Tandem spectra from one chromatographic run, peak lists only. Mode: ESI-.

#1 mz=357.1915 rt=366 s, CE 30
59.0140,999  87.0090,801  99.0453,381  143.0712,683  306.0275,432  341.9030,361  357.1883,549

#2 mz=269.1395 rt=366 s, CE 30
203.0255,999

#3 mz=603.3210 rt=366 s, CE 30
77.0987,461  97.0660,999  112.9848,459  159.0658,902  186.7739,414  502.4352,466  533.6447,467

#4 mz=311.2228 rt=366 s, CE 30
223.2073,860  311.2225,999

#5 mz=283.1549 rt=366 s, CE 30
283.1839,6  283.1988,7  283.2643,999  283.3298,6  283.3463,7

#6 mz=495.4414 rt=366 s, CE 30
83.0570,118  97.0566,113  113.0604,115  117.9890,108  198.2534,100  376.1557,102  380.7428,112  381.4586,97  397.6679,108  495.4470,999

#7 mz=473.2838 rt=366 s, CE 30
59.0139,226  59.9174,70  87.0087,85  90.9818,69  99.0448,103  466.3588,68  473.2812,999

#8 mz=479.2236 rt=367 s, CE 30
59.0137,999  96.0199,715  121.0294,812  145.0491,811  161.0334,674  211.0198,694  237.2130,682

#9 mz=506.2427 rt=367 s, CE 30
61.9884,999  73.3491,85  82.5372,97  100.7375,101  130.5086,81  227.9675,110

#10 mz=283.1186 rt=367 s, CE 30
282.2520,5  283.1989,8  283.2643,999  283.3469,8

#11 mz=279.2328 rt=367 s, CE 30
89.0232,96  279.2328,999

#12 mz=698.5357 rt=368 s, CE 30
74.0249,162  117.0458,51  129.0852,48  221.8524,51  305.1913,56  415.6802,60  698.5389,999

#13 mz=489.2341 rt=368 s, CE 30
59.0139,874  77.9211,450  105.1289,483  117.0098,539  154.1024,459  359.1556,999

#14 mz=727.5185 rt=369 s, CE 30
139.0639,147  214.8548,147  359.1536,999  367.9256,198  427.2180,601  439.1375,162  443.2441,314

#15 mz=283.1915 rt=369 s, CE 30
283.2643,999  283.3466,7

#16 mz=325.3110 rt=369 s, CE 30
71.0504,119  212.8730,128  325.3131,999

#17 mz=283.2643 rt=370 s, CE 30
283.1831,7  283.2643,999  283.3467,7

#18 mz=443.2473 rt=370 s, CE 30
359.1536,999  360.1553,32  427.2164,557  443.2473,49

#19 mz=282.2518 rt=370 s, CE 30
87.0086,64  88.6399,58  146.5328,72  150.8458,64  282.2518,999

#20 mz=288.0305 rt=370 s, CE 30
59.0138,999  185.9634,42  203.9741,119  227.9729,177  228.9812,56

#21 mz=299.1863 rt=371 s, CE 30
59.0138,518  75.0088,300  87.0087,515  217.0043,795  299.1895,999

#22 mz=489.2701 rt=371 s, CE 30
59.0138,999  87.0087,607  135.0180,355  213.1404,364  224.9321,404  377.4409,419  392.7195,343

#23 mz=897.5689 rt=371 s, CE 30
113.0974,201  221.1241,107  275.2131,113  279.2330,139  281.2478,999  282.2532,130  317.2122,263  850.1144,109

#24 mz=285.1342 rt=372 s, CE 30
59.0137,999  285.1368,593

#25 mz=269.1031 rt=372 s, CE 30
146.8812,999

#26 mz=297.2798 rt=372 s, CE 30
182.9187,252  297.2806,999

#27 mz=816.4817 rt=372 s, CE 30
91.2263,780  139.2422,999  654.1025,826

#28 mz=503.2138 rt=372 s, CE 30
59.0138,370  142.1451,191  439.3289,183  481.6806,197  503.2122,999

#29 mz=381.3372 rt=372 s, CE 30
236.0255,155  283.2653,999  285.2739,197  303.6801,168  381.3408,994

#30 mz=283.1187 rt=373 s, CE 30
283.1828,7  283.1984,6  283.2643,999  283.3294,5  283.3465,7

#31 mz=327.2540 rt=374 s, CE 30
59.0139,565  69.8897,223  87.0092,301  97.0666,264  327.2559,999

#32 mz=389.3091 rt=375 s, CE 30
57.0345,110  59.0138,999  87.0087,98  329.1645,98

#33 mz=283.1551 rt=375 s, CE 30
283.1828,7  283.1986,5  283.2645,999  283.3300,6  283.3467,7

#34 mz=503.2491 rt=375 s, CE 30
59.0139,999  87.0088,420  155.0940,341  242.8471,326

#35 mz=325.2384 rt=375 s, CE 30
325.2378,440  325.3124,999  1075.0909,175

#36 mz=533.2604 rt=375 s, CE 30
59.0140,999  61.9885,695  170.1754,462  361.1340,925

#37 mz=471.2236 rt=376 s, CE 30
59.0138,999  61.9885,498  97.0657,713  143.0720,755  158.9746,568  330.9124,526  465.3073,544

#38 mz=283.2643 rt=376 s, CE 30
283.1828,7  283.2643,999  283.3467,7

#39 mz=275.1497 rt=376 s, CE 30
59.0139,484  87.0090,505  95.0498,269  99.0455,300  104.0356,227  143.0720,229  149.9901,220  169.1725,207  172.8804,225  275.1521,999

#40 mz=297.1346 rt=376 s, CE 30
261.0710,999

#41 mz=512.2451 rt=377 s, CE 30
59.0138,527  61.9884,254  117.1598,102  283.2647,999  428.2237,146  452.2209,115  512.2455,149

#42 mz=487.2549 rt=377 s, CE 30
56.6282,444  59.0139,999  84.7998,463  158.5044,407  161.6954,433  236.8722,497  481.1956,636

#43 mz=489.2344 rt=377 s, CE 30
59.0138,999  225.1748,585

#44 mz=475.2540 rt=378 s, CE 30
59.0139,999  64.9445,305  107.9475,302  337.0721,330  361.7382,309  386.4594,315  389.3145,315

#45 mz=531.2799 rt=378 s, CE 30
59.0139,999  61.9883,469  271.7122,490  366.0158,510

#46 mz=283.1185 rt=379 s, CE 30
283.2643,999  283.3467,8

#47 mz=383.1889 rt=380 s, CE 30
50.0555,566  59.0138,999  119.9801,707  192.7760,628  383.1877,981

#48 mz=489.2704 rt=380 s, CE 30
59.0139,999  87.0092,749  96.9214,573  143.0717,614  489.2735,713

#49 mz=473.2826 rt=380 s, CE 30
59.0137,356  87.0086,160  260.2217,96  424.0159,87  473.2836,999

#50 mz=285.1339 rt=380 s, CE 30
59.0136,999  285.1352,642

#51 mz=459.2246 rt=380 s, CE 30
59.0138,674  120.9531,356  283.2659,999  428.1577,450  443.9344,331

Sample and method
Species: Caenorhabditis elegans
MS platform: Thermo Orbitrap ID-X Tribrid
Genotype: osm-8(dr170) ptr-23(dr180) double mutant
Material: whole worms (day 1 adults)
Medium: NGM plates with OP50, 51 mM NaCl
Time: day 1 adult
Method: negative mode lipidomics, C18
Sample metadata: sample source: C.Elegans tissue
Study: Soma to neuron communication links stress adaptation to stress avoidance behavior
